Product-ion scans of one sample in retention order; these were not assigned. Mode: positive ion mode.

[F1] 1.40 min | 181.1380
x <- c(80.0518, 95.0627, 97.0782, 109.0792, 110.0845, 123.0945, 124.1002, 125.0721, 133.0801, 147.0945, 151.0897, 152.0982, 153.0982, 181.1370)
RelativeIntensity <- c(4, 6, 15, 82, 8, 89, 11, 7, 8, 5, 100, 71, 8, 5)

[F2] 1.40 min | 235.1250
x <- c(77.0412, 81.0472, 82.0550, 83.0637, 91.0575, 93.0474, 93.0727, 103.0570, 110.0736, 111.0765, 118.0688, 119.0758, 120.0835, 121.0858)
RelativeIntensity <- c(10, 5, 9, 14, 10, 10, 5, 39, 58, 4, 17, 22, 100, 7)

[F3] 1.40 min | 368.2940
x <- c(79.0556, 84.0453, 98.0687, 105.0738, 108.0444, 155.0880, 174.0896, 208.2045, 210.2267, 211.2275, 238.2197, 250.2267, 261.2388, 267.2473)
RelativeIntensity <- c(5, 6, 4, 5, 7, 9, 5, 6, 100, 15, 8, 15, 5, 7)

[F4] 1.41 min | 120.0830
x <- c(77.0411, 78.0457, 81.0610, 91.0570, 92.0691, 93.0767, 95.0649, 102.0498, 103.0582, 105.0626, 106.0669, 107.0586, 118.0687, 120.0834)
RelativeIntensity <- c(100, 8, 3, 16, 10, 3, 3, 3, 40, 5, 5, 5, 13, 6)

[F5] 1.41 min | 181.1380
x <- c(80.0508, 96.0713, 97.0790, 109.0782, 110.0842, 121.0757, 123.0942, 124.0991, 133.0784, 147.0973, 151.0904, 152.0970, 153.0733, 153.1022)
RelativeIntensity <- c(9, 11, 13, 93, 7, 8, 85, 8, 8, 13, 100, 76, 5, 7)

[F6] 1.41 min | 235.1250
x <- c(70.0665, 81.0473, 82.0570, 83.0637, 91.0570, 93.0478, 103.0574, 110.0742, 118.0681, 119.0767, 120.0840, 121.0865, 137.0726, 162.1051)
RelativeIntensity <- c(8, 11, 6, 5, 17, 16, 28, 53, 23, 25, 100, 11, 6, 7)

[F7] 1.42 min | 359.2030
x <- c(103.0571, 111.0790, 119.0443, 131.0515, 136.0652, 144.0871, 153.0683, 199.1266, 211.1460, 212.1506, 226.1613, 245.1329, 246.1369, 359.2014)
RelativeIntensity <- c(6, 6, 5, 13, 32, 7, 8, 13, 53, 5, 5, 95, 21, 100)

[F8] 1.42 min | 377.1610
x <- c(87.0281, 97.0784, 103.0576, 107.0516, 109.0757, 131.0532, 133.0348, 136.0658, 153.0662, 245.1331, 246.1320, 324.1800, 339.0205, 377.1588)
RelativeIntensity <- c(11, 42, 31, 13, 5, 7, 40, 10, 6, 100, 9, 5, 5, 13)

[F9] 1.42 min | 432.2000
x <- c(91.0558, 97.0784, 103.0564, 107.0519, 115.0540, 118.0683, 131.0541, 143.0761, 144.0827, 146.0630, 147.0702, 188.0753, 245.1326, 246.1353)
RelativeIntensity <- c(4, 35, 10, 6, 5, 21, 6, 4, 12, 46, 4, 9, 100, 11)

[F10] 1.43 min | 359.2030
x <- c(79.0562, 97.0789, 103.0558, 107.0521, 109.0807, 131.0521, 132.0851, 136.0666, 199.1250, 211.1490, 212.1479, 245.1330, 246.1367, 359.2015)
RelativeIntensity <- c(12, 100, 60, 21, 13, 12, 11, 17, 10, 32, 7, 73, 15, 85)

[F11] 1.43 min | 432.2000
x <- c(91.0544, 97.0784, 103.0566, 107.0521, 117.0619, 118.0687, 131.0542, 144.0830, 146.0633, 170.0620, 188.0752, 245.1326, 246.1379, 303.1394)
RelativeIntensity <- c(3, 28, 12, 4, 3, 33, 5, 10, 35, 3, 7, 100, 14, 4)

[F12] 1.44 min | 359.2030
x <- c(79.0575, 91.0557, 93.0736, 97.0789, 103.0568, 107.0521, 109.0792, 131.0529, 136.0642, 148.1132, 211.1480, 245.1326, 246.1378, 359.2017)
RelativeIntensity <- c(11, 5, 5, 100, 41, 16, 9, 13, 10, 7, 31, 65, 9, 67)

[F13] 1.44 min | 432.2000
x <- c(97.0788, 103.0566, 107.0523, 117.0684, 118.0675, 131.0531, 144.0822, 146.0637, 147.0670, 170.0627, 188.0739, 245.1332, 246.1340, 303.1381)
RelativeIntensity <- c(28, 12, 5, 4, 23, 4, 8, 45, 7, 4, 10, 100, 17, 4)

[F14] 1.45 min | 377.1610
x <- c(79.0574, 87.0288, 97.0793, 98.0839, 103.0574, 107.0518, 109.0797, 131.0521, 133.0349, 199.1280, 229.1044, 245.1331, 246.1357, 377.1575)
RelativeIntensity <- c(5, 13, 41, 3, 25, 10, 5, 10, 31, 4, 4, 100, 15, 10)

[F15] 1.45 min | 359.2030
x <- c(79.0577, 97.0785, 98.0823, 103.0578, 105.0710, 107.0509, 109.0787, 110.0870, 131.0516, 136.0651, 199.1286, 211.1459, 245.1326, 359.2011)
RelativeIntensity <- c(10, 100, 7, 48, 6, 20, 13, 7, 12, 7, 8, 35, 60, 68)

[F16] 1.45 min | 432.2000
x <- c(97.0791, 103.0568, 107.0516, 118.0683, 131.0535, 136.0632, 142.0694, 144.0839, 146.0633, 147.0657, 188.0747, 245.1331, 246.1366, 360.3171)
RelativeIntensity <- c(33, 12, 8, 24, 4, 5, 7, 13, 48, 5, 10, 100, 15, 4)

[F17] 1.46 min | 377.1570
x <- c(97.0773, 103.0569, 131.0514, 133.0350, 135.0309, 153.0681, 154.0762, 167.0841, 199.1257, 212.0832, 229.1033, 245.1320, 246.1355, 377.1575)
RelativeIntensity <- c(1, 3, 5, 18, 2, 3, 1, 1, 2, 1, 3, 100, 14, 11)

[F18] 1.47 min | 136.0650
x <- c(65.0154, 67.0308, 67.0571, 77.0384, 80.0417, 80.9766, 91.0560, 92.0277, 93.0324, 94.0429, 109.0550, 119.0378, 120.0402, 136.0643)
RelativeIntensity <- c(4, 9, 2, 3, 1, 4, 2, 32, 3, 5, 3, 100, 7, 24)

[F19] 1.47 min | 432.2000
x <- c(97.0791, 103.0563, 107.0549, 117.0742, 118.0689, 131.0540, 136.0624, 144.0854, 146.0640, 170.0637, 189.0740, 245.1316, 246.1338, 303.1412)
RelativeIntensity <- c(48, 18, 6, 5, 33, 6, 10, 14, 58, 7, 8, 100, 22, 7)

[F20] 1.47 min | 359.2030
x <- c(79.0562, 97.0786, 98.0814, 103.0567, 107.0515, 109.0808, 131.0524, 136.0649, 153.0701, 199.1218, 211.1479, 245.1330, 246.1376, 359.2021)
RelativeIntensity <- c(13, 100, 7, 55, 11, 7, 13, 8, 8, 7, 43, 69, 9, 56)

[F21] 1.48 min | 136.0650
x <- c(65.0172, 67.0343, 68.0431, 77.0164, 77.0393, 91.0572, 92.0278, 93.0335, 94.0424, 94.0680, 109.0543, 119.0376, 120.0429, 136.0656)
RelativeIntensity <- c(3, 4, 4, 3, 4, 7, 40, 2, 6, 4, 3, 100, 5, 27)

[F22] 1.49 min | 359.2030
x <- c(79.0576, 97.0786, 103.0566, 107.0540, 109.0781, 131.0514, 144.0826, 145.0918, 160.1141, 161.1148, 211.1460, 245.1340, 246.1327, 359.2018)
RelativeIntensity <- c(12, 100, 54, 21, 15, 18, 13, 24, 59, 12, 40, 54, 12, 84)

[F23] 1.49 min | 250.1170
x <- c(107.0389, 108.0424, 109.0536, 117.0590, 119.0388, 134.0493, 135.0512, 149.9116, 150.0027, 165.0252, 167.0273, 182.0535, 183.0567, 194.0524)
RelativeIntensity <- c(18, 3, 8, 2, 3, 100, 8, 2, 14, 20, 7, 48, 2, 3)

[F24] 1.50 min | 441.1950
x <- c(91.0568, 96.0416, 105.0729, 107.0539, 120.9911, 133.0684, 135.0857, 147.0760, 193.0355, 211.0428, 253.1266, 268.1356, 381.2283, 441.1971)
RelativeIntensity <- c(18, 31, 100, 15, 14, 57, 12, 18, 16, 11, 24, 15, 11, 65)

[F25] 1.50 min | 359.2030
x <- c(79.0572, 97.0788, 103.0571, 107.0529, 131.0512, 144.0849, 145.0919, 160.1144, 161.1129, 162.1317, 175.1269, 211.1465, 245.1319, 359.2025)
RelativeIntensity <- c(12, 100, 63, 15, 17, 16, 51, 70, 10, 11, 18, 33, 68, 64)

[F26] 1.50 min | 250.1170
x <- c(107.0395, 108.0423, 109.0554, 119.0379, 134.0491, 135.0531, 135.0881, 140.0312, 149.9074, 150.0020, 165.0270, 166.0310, 167.0292, 182.0535)
RelativeIntensity <- c(20, 2, 6, 4, 100, 4, 2, 2, 3, 7, 24, 2, 6, 47)

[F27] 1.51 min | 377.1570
x <- c(79.0570, 87.0290, 97.0787, 98.0811, 103.0571, 107.0527, 131.0528, 133.0351, 154.0765, 199.1242, 229.1049, 245.1329, 246.1364, 377.1562)
RelativeIntensity <- c(4, 10, 39, 2, 26, 8, 7, 33, 2, 3, 3, 100, 10, 12)

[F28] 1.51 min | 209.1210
x <- c(77.0405, 78.0485, 79.0556, 91.0555, 95.0520, 97.0790, 107.0519, 108.0549, 115.0564, 116.0634, 119.0536, 120.0597, 135.0845, 136.0875)
RelativeIntensity <- c(10, 1, 4, 3, 8, 1, 100, 6, 2, 1, 2, 2, 11, 1)

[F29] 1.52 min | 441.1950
x <- c(77.0403, 91.0570, 103.0563, 105.0735, 106.0753, 107.0527, 115.0583, 133.0676, 135.0831, 173.0995, 181.0366, 193.0362, 211.0463, 441.1909)
RelativeIntensity <- c(11, 9, 12, 100, 9, 15, 23, 53, 37, 23, 9, 17, 20, 84)

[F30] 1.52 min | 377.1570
x <- c(77.0420, 79.0571, 87.0283, 97.0794, 103.0573, 104.0603, 107.0527, 131.0520, 133.0345, 153.0672, 229.1052, 245.1331, 246.1373, 377.1580)
RelativeIntensity <- c(3, 5, 11, 37, 23, 3, 8, 6, 30, 3, 4, 100, 11, 11)

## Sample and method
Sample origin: Bacillus velezensis
MS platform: Xevo G2 Q-Tof
Preparation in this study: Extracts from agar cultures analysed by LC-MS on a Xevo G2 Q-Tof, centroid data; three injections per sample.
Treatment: monoculture (no co-culture partner)
Medium: LB
Project: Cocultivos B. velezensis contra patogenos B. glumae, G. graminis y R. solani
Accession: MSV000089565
